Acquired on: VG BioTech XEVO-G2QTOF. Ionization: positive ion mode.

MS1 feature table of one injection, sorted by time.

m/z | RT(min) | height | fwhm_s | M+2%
457.271 | 11.82 | 4.1e2 | 2 | -
338.346 | 11.83 | 3.5e2 | 1 | -
85.076 | 11.83 | 4.7e2 | 1 | -
607.299 | 11.83 | 4.1e2 | 1 | -
407.302 | 11.84 | 7.8e2 | 2 | -
280.096 | 11.84 | 3.4e2 | 1 | -
400.197 | 11.84 | 5.6e2 | 2 | -
196.063 | 11.85 | 7.3e2 | 7 | -
419.315 | 11.86 | 8.5e2 | 1 | -
457.276 | 11.86 | 5.0e2 | 1 | -
171.148 | 11.86 | 4.2e2 | 3 | -
338.344 | 11.86 | 3.9e2 | 0 | -
259.172 | 11.87 | 6.1e2 | 3 | -
419.317 | 11.87 | 6.4e2 | 3 | -
170.099 | 11.87 | 3.7e2 | 1 | -
401.197 | 11.89 | 3.7e2 | 1 | -
400.203 | 11.90 | 5.5e2 | 2 | -
419.312 | 11.91 | 4.5e2 | 1 | -
85.077 | 11.91 | 3.8e2 | 3 | -
457.270 | 11.91 | 5.3e2 | 1 | -
401.190 | 11.91 | 3.4e2 | 1 | -
259.166 | 11.91 | 4.8e2 | 0 | -
234.020 | 11.92 | 3.6e2 | 2 | -
407.299 | 11.92 | 7.9e2 | 5 | -
457.278 | 11.92 | 3.2e2 | 3 | -
407.293 | 11.94 | 5.1e2 | 1 | -
234.016 | 11.94 | 3.6e2 | 2 | -
675.692 | 11.94 | 7.6e2 | 2 | -
102.128 | 11.96 | 8.2e2 | 4 | -
240.233 | 11.96 | 6.2e2 | 2 | -
268.263 | 11.96 | 4.3e2 | 2 | -
282.280 | 11.96 | 4.0e2 | 3 | -
212.203 | 11.96 | 3.7e2 | 2 | -
457.281 | 11.96 | 3.3e2 | 2 | -
676.671 | 11.97 | 6.1e2 | 2 | -
193.162 | 11.97 | 5.6e2 | 2 | -
341.360 | 11.97 | 3.4e2 | 2 | -
184.172 | 11.97 | 3.3e2 | 3 | -
175.148 | 11.97 | 7.1e2 | 2 | -
171.149 | 11.97 | 3.9e2 | 2 | -
254.251 | 11.97 | 5.7e2 | 3 | -
146.983 | 11.97 | 3.4e2 | 1 | -
457.272 | 11.98 | 3.3e2 | 1 | -
193.157 | 11.98 | 3.4e2 | 4 | -
303.301 | 11.98 | 6.7e2 | 1 | -
146.980 | 11.98 | 4.8e2 | 5 | -
400.201 | 11.98 | 4.4e2 | 1 | -
407.301 | 11.99 | 8.2e2 | 2 | -
101.071 | 11.99 | 5.3e2 | 1 | -
259.171 | 11.99 | 6.1e2 | 3 | -
340.354 | 11.99 | 4.6e2 | 1 | -
400.195 | 12.00 | 4.9e2 | 4 | -
234.020 | 12.00 | 4.4e2 | 3 | -
280.095 | 12.01 | 3.6e2 | 1 | -
259.175 | 12.01 | 4.5e2 | 1 | -
638.206 | 12.01 | 3.6e2 | 1 | -
639.220 | 12.02 | 5.3e2 | 1 | -
631.109 | 12.02 | 4.2e2 | 1 | -
259.170 | 12.03 | 5.6e2 | 2 | -
787.489 | 12.03 | 4.6e2 | 1 | -
611.199 | 12.03 | 4.3e2 | 1 | -
234.015 | 12.03 | 3.4e2 | 1 | -
814.480 | 12.03 | 4.6e2 | 1 | -
171.150 | 12.04 | 3.4e2 | 2 | -
146.983 | 12.04 | 4.6e2 | 1 | -
196.061 | 12.04 | 5.6e2 | 1 | -
400.195 | 12.04 | 5.5e2 | 1 | -
613.469 | 12.04 | 3.7e2 | 1 | -
792.565 | 12.05 | 6.7e2 | 2 | -
102.128 | 12.05 | 7.3e2 | 3 | -
613.484 | 12.05 | 4.8e2 | 1 | -
787.468 | 12.05 | 3.9e2 | 3 | -
613.477 | 12.06 | 6.0e2 | 1 | -
101.073 | 12.06 | 4.8e2 | 1 | -
407.305 | 12.06 | 7.3e2 | 0 | -
814.499 | 12.06 | 6.7e2 | 2 | -
339.341 | 12.06 | 4.3e2 | 1 | -
185.096 | 12.06 | 3.9e2 | 1 | -
633.109 | 12.06 | 3.5e2 | 1 | -
815.488 | 12.06 | 3.3e2 | 1 | -
813.476 | 12.06 | 5.6e2 | 1 | -
612.185 | 12.07 | 7.9e2 | 4 | -
171.152 | 12.07 | 3.5e2 | 1 | -
814.489 | 12.07 | 4.9e2 | 1 | -
234.968 | 12.07 | 4.5e2 | 1 | -
885.557 | 12.08 | 3.6e2 | 1 | -
632.121 | 12.08 | 4.2e2 | 2 | -
814.511 | 12.08 | 4.0e2 | 2 | -
640.211 | 12.08 | 3.8e2 | 3 | 33
631.114 | 12.08 | 5.5e2 | 2 | -
633.115 | 12.08 | 4.6e2 | 2 | -
639.216 | 12.08 | 7.4e2 | 4 | -
400.200 | 12.08 | 4.4e2 | 1 | -
631.128 | 12.09 | 3.5e2 | 1 | -
259.167 | 12.10 | 5.8e2 | 0 | -
85.077 | 12.10 | 5.0e2 | 2 | -
259.173 | 12.11 | 5.0e2 | 1 | -
101.071 | 12.11 | 4.0e2 | 1 | -
259.169 | 12.12 | 5.7e2 | 2 | -
146.979 | 12.13 | 4.2e2 | 2 | -
